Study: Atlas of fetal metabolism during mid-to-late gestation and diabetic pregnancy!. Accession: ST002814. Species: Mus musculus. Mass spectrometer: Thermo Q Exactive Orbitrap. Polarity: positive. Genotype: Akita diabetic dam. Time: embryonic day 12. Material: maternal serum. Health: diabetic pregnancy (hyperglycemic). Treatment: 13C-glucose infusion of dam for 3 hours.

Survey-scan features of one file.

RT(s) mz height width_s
1170 464.8806 1.4e4 50
1170 726.7918 1.3e4 143
1170 710.8180 1.3e4 47
1170 424.8625 1.3e4 46
1170 442.8987 1.0e4 50
1170 372.8697 9.6e3 104
1170 524.8180 9.2e3 68
1170 446.8441 8.5e3 43
1170 632.8442 7.8e3 47
1170 570.8440 7.4e3 54
1170 608.7996 6.8e3 43
1170 622.8012 6.7e3 40
1170 694.8443 6.6e3 32
1170 716.8262 6.1e3 32
1170 661.7876 6.0e3 21
1170 794.8007 5.5e3 32
1170 253.1789 5.3e3 115
1170 362.0215 5.2e3 36
1170 756.7596 5.0e3 29
1170 900.7646 4.6e3 21
1170 151.0861 4.5e3 39
1170 200.1637 4.4e3 32
1174 212.1299 2.6e4 65
1174 212.0630 2.4e4 57
1174 394.8522 1.1e4 79
1174 460.8229 8.6e3 72
1174 284.9191 4.9e3 50
1174 313.8938 4.5e3 36
1177 356.8963 8.2e3 43
1177 200.1829 6.4e3 315
1177 118.0055 5.5e3 68
1177 421.3199 5.1e3 237
1177 128.9146 4.4e3 29
1181 242.8772 6.4e3 97
1181 144.9329 6.2e3 61
1181 84.0447 5.7e3 308
1181 172.1688 4.7e3 47
1184 159.1012 4.7e3 58
1195 222.9163 3.3e4 151
1195 266.9057 1.3e4 147
